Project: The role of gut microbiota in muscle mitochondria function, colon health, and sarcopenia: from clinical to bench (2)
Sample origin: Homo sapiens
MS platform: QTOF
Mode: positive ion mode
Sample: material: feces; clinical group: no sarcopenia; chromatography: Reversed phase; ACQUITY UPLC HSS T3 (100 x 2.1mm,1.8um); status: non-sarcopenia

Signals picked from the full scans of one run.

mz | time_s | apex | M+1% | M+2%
278.952 | 41 | 7.5e3 | 14 | 26
360.955 | 41 | 3.3e3 | 18 | 25
139.915 | 41 | 2.7e3 | - | -
285.894 | 41 | 1.3e3 | - | -
284.972 | 41 | 2.2e3 | - | -
458.931 | 41 | 1.4e3 | 29 | 36
218.943 | 42 | 7.0e3 | - | -
300.946 | 42 | 6.0e3 | 7 | 14
398.923 | 42 | 3.8e3 | - | -
378.926 | 42 | 2.5e3 | - | -
480.925 | 42 | 2.2e3 | - | -
382.948 | 42 | 1.4e3 | - | -
136.940 | 42 | 4.0e4 | 1 | 10
316.920 | 42 | 1.7e4 | 4 | 15
234.917 | 42 | 9.2e3 | 4 | 18
414.896 | 42 | 5.5e3 | 8 | 26
496.899 | 42 | 4.6e3 | 7 | 25
594.876 | 42 | 4.3e3 | - | -
578.902 | 42 | 2.6e3 | 13 | 26
556.907 | 42 | 1.8e3 | 22 | 42
596.874 | 42 | 1.4e3 | - | -
514.871 | 42 | 1.3e3 | - | -
676.878 | 42 | 1.2e3 | - | -
332.894 | 43 | 1.1e4 | 6 | 25
512.873 | 43 | 4.4e3 | - | -
610.850 | 43 | 3.6e3 | - | -
528.846 | 43 | 2.1e3 | - | -
626.823 | 43 | 1.3e3 | - | -
612.847 | 43 | 1.2e3 | - | -
376.929 | 43 | 8.9e3 | 17 | -
474.905 | 43 | 1.6e3 | - | -
296.066 | 45 | 4.2e3 | - | -
72.081 | 45 | 1.3e3 | - | -
114.893 | 45 | 1.2e3 | - | -
145.170 | 45 | 2.6e4 | 6 | -
86.097 | 45 | 6.7e3 | - | -
112.896 | 45 | 2.3e3 | - | -
188.176 | 45 | 1.9e3 | - | -
203.087 | 46 | 1.9e4 | 5 | 5
332.894 | 47 | 2.7e3 | - | -
104.108 | 48 | 1.4e5 | 3 | -
170.058 | 48 | 2.3e3 | - | -
235.203 | 48 | 7.6e4 | 7 | -
301.153 | 48 | 1.7e3 | - | -
287.244 | 48 | 1.2e3 | - | -
146.155 | 49 | 1.2e4 | - | -
247.202 | 49 | 4.5e3 | - | -
179.147 | 49 | 3.4e3 | - | -
261.205 | 49 | 4.1e5 | 8 | -
132.102 | 49 | 7.6e4 | 4 | -
165.131 | 49 | 1.7e4 | 5 | -
68.025 | 49 | 5.6e3 | - | -
146.118 | 49 | 5.4e3 | - | -
152.091 | 49 | 2.2e3 | - | -
312.121 | 49 | 1.2e3 | - | -
130.110 | 50 | 1.7e6 | 4 | -
160.134 | 50 | 8.7e4 | 5 | 1
273.204 | 50 | 8.0e4 | 7 | -
71.061 | 50 | 5.9e4 | 2 | -
88.088 | 50 | 4.0e4 | 2 | -
85.052 | 50 | 3.4e4 | 2 | -
113.083 | 50 | 2.6e4 | 3 | -
144.102 | 50 | 1.8e4 | 6 | -
60.056 | 50 | 2.0e3 | - | -
94.065 | 50 | 1.4e3 | - | -
101.060 | 50 | 1.3e3 | - | -
277.198 | 50 | 2.0e3 | - | -
230.187 | 51 | 9.3e3 | 11 | -
118.086 | 51 | 2.0e3 | - | -
145.133 | 51 | 1.4e3 | - | -
295.187 | 51 | 5.9e3 | - | -
297.184 | 51 | 1.7e3 | - | -
239.026 | 53 | 4.6e4 | 12 | 15
161.012 | 53 | 1.2e4 | 13 | 12
381.037 | 53 | 1.9e3 | 41 | 40
145.988 | 53 | 1.6e3 | - | -
319.001 | 53 | 1.2e3 | - | -
255.004 | 53 | 5.7e4 | 4 | 5
176.989 | 53 | 3.3e4 | 3 | 3
145.170 | 53 | 8.0e3 | 7 | -
98.975 | 53 | 7.2e3 | - | -
129.013 | 53 | 5.9e3 | - | -
86.097 | 53 | 3.6e3 | - | -
82.495 | 53 | 2.9e3 | - | -
121.502 | 53 | 2.4e3 | - | -
258.994 | 53 | 2.1e3 | - | -
130.012 | 53 | 1.6e3 | - | -
397.014 | 53 | 1.6e3 | - | -
129.514 | 53 | 1.3e3 | - | -
91.005 | 53 | 1.3e3 | - | -
116.977 | 53 | 1.3e3 | - | -
90.007 | 54 | 6.4e3 | - | -
104.107 | 54 | 1.3e4 | 7 | -
287.244 | 55 | 1.3e4 | 11 | -
188.176 | 55 | 3.3e3 | 11 | -
246.181 | 55 | 1.9e3 | - | -
202.191 | 55 | 1.7e3 | - | -
101.004 | 56 | 4.9e3 | - | -
58.988 | 56 | 3.3e3 | - | -
97.995 | 57 | 1.2e4 | - | -
